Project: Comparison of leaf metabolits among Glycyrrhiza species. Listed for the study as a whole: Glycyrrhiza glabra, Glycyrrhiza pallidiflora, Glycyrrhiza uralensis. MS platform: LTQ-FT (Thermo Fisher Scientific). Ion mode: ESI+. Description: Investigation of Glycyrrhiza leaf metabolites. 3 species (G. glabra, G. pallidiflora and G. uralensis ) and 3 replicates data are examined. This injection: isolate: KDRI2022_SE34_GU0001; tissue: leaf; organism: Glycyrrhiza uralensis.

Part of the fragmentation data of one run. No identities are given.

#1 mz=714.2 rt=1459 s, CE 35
303.1 100
304.1 34
345.1 9
346.2 3
369.2 1
447.1 2
465.1 46
466.1 22
533.1 6
534.1 4
551.0 13
552.1 6

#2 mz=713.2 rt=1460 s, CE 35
303.1 100
327.1 1
345.1 7
369.2 1
411.1 2
447.1 1
465.0 49
515.1 1
533.1 7
551.0 13

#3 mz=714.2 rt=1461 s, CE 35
303.1 100
304.1 46
327.1 1
345.1 9
346.2 5
411.1 1
412.2 1
447.1 2
448.2 1
465.0 40
466.0 33
515.0 1
533.1 5
534.1 6
551.0 11
552.0 10

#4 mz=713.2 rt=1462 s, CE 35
303.1 100
327.1 1
345.2 8
369.2 1
411.2 2
447.2 1
465.0 50
515.1 1
533.1 7
551.1 13

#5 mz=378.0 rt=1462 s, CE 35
310.0 100

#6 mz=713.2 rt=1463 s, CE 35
303.1 100
327.1 1
345.1 9
369.1 1
411.2 1
447.1 2
465.1 51
515.2 1
533.2 8
551.0 14

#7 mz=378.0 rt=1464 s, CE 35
310.0 100

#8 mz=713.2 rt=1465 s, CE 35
303.1 100
345.1 8
411.1 1
447.2 1
465.0 45
515.1 1
533.1 7
551.0 14

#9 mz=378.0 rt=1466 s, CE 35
309.9 100

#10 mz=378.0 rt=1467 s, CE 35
309.9 100

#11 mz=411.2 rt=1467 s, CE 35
203.1 100
231.1 12
249.1 1
291.3 1
365.1 1
393.3 2

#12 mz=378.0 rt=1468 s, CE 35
310.0 100

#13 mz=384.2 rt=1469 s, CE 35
133.2 1
147.0 2
151.2 3
169.2 4
187.2 55
205.1 100
268.3 2
269.2 2
309.3 1
315.0 2
316.1 3
327.4 2
328.3 3
338.2 1
343.0 1
348.8 12
365.5 5
366.7 79
375.1 1

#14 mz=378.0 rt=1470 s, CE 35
309.9 100

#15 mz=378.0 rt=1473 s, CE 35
310.0 100

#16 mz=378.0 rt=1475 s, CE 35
310.0 100

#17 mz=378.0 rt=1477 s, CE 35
310.0 100

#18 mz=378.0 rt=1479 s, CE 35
310.0 100

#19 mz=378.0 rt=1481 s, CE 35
310.0 100

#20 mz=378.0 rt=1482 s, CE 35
310.0 100

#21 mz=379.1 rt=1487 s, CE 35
185.1 28
217.1 43
233.0 5
259.1 3
289.1 6
309.9 30
310.9 100
361.2 2

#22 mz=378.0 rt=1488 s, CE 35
310.0 100

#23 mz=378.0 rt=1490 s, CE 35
310.0 100

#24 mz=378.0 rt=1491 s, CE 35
310.0 100

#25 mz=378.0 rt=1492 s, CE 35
310.0 100

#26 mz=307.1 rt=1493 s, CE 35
175.2 4
203.2 3
245.2 3
261.1 25
289.0 100

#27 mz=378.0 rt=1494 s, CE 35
309.9 100

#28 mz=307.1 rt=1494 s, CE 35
175.1 4
203.2 3
245.1 3
261.0 25
271.2 1
289.0 100

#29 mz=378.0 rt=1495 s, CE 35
310.0 100

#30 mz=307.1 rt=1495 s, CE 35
175.1 4
203.1 3
245.1 2
261.1 24
289.0 100

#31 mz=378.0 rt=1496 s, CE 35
310.0 100

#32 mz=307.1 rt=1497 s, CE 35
175.1 4
203.2 3
245.2 3
261.1 25
271.1 1
289.0 100

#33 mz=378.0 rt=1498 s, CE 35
309.9 100

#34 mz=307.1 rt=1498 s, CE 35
175.1 4
203.1 3
245.1 3
261.1 24
289.0 100

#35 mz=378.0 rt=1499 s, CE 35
310.0 100

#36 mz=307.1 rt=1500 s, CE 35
175.1 4
203.2 4
245.2 2
261.1 24
289.0 100

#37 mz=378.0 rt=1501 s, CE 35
310.0 100

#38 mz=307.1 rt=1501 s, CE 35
175.1 4
203.2 3
245.1 3
261.1 25
289.0 100

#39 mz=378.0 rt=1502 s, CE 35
309.9 100

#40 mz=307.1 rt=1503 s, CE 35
175.1 4
203.2 3
245.1 3
261.0 25
289.0 100

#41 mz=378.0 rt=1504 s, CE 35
310.0 100

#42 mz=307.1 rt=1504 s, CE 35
175.2 4
203.2 3
245.2 2
261.1 25
289.0 100

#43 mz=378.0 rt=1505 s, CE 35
310.0 100

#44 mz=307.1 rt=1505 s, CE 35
175.2 4
203.1 3
245.1 2
261.1 24
289.0 100

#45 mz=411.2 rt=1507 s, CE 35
185.1 5
231.1 1
249.1 100
291.2 19
321.3 4
351.2 13
353.3 1
367.0 1
393.1 4

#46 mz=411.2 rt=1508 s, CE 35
185.2 4
202.9 2
231.2 1
249.2 100
291.2 20
321.1 4
351.2 7
393.2 4

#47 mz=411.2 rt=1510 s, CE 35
185.1 4
231.1 1
249.1 100
291.1 19
321.3 5
329.5 1
351.2 7
393.2 2

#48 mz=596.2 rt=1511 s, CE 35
410.2 1
457.2 23
458.1 35
475.1 8
476.1 10
481.2 2
482.1 4
499.2 3
500.1 6
511.1 5
512.1 11
523.2 3
524.2 6
529.1 9
530.1 16
541.1 4
542.1 9
559.1 13
560.1 29
577.1 54
578.1 100

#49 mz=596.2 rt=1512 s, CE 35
440.1 1
457.1 19
458.2 38
475.2 7
476.2 11
481.2 1
482.2 4
499.2 2
500.2 6
511.2 3
512.1 11
523.2 2
524.1 6
529.1 7
530.1 18
541.1 2
542.2 10
559.1 8
560.1 29
577.1 36
578.1 100

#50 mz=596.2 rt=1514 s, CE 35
457.1 27
458.1 34
475.1 9
476.1 11
481.2 2
482.2 3
499.1 4
500.2 7
511.1 6
512.2 11
523.2 3
524.2 5
529.1 10
530.1 16
541.1 5
542.1 9
559.1 17
560.1 28
577.1 64
578.1 100

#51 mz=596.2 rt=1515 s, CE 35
410.2 1
457.1 16
458.1 38
475.1 5
476.2 12
481.2 1
482.2 4
499.2 2
500.2 7
511.3 4
512.2 12
523.3 2
524.2 6
529.1 4
530.2 17
541.1 2
542.1 9
559.2 9
560.2 29
577.2 37
578.1 100

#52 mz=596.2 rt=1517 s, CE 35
410.2 1
440.1 1
457.1 16
458.1 33
475.2 5
476.2 11
482.2 3
499.3 3
500.3 6
511.2 3
512.2 13
523.1 1
524.2 6
529.1 5
530.1 16
541.2 2
542.1 9
559.3 10
560.1 28
577.1 28
578.1 100

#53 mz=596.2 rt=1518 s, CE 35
409.1 1
439.1 1
457.1 36
458.1 30
475.2 14
476.2 10
481.2 3
482.2 3
499.2 5
500.2 6
511.2 10
512.1 10
523.2 5
524.3 6
529.1 15
530.1 13
541.2 7
542.1 7
559.1 26
560.1 24
577.1 100
578.1 83

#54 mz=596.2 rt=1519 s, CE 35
410.2 1
440.2 1
457.1 34
458.1 36
475.1 13
476.2 10
481.2 3
482.1 3
499.2 5
500.2 6
511.1 8
512.2 12
523.1 3
524.2 7
529.1 12
530.1 17
541.1 6
542.1 10
559.1 22
560.1 29
577.1 86
578.1 100

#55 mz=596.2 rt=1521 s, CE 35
402.4 2
410.2 1
457.2 29
458.1 34
475.1 10
476.2 12
481.2 2
482.2 4
499.2 4
500.2 7
511.1 7
512.2 12
523.2 4
524.1 6
529.1 11
530.2 16
541.1 5
542.2 9
559.1 17
560.1 30
577.1 70
578.1 100

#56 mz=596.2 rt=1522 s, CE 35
402.4 3
404.4 2
457.1 37
458.1 32
475.1 14
476.1 9
481.1 3
482.1 3
499.2 6
500.2 5
511.1 9
512.1 12
523.2 4
524.2 5
529.1 13
530.1 16
541.1 6
542.1 8
559.2 26
560.1 26
577.1 100
578.1 91

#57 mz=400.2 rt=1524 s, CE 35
127.0 4
133.1 3
145.0 10
162.5 2
163.1 19
185.2 1
217.0 6
220.4 2
221.1 3
223.0 2
240.9 7
250.3 7
250.9 45
258.4 5
259.1 40
268.1 3
276.9 14
294.9 100
346.1 1
346.8 4
382.0 3
382.7 18

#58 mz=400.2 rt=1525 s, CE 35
127.1 4
133.1 2
145.0 9
163.0 22
185.1 2
199.0 2
216.9 6
220.4 1
221.0 3
223.0 2
240.4 2
241.1 5
250.9 55
259.0 46
268.0 2
277.0 12
294.9 100
346.7 4
382.2 6
382.9 14

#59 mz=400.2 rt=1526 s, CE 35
127.1 4
133.1 1
145.1 10
162.4 2
163.1 22
185.0 1
199.0 1
217.0 7
221.0 4
223.0 3
238.1 1
241.0 8
250.4 7
251.0 47
258.9 43
268.1 3
276.3 1
277.0 12
294.9 100
328.8 1
346.8 5
382.7 19

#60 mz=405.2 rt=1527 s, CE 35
155.2 2
177.1 2
178.1 1
215.1 3
230.2 2
245.1 5
248.2 1
273.1 100
275.0 24
315.3 3
317.2 6
324.2 14
333.2 2
334.1 3
335.1 1
336.0 2
338.6 1
345.2 1
369.5 1
370.2 2
387.4 2
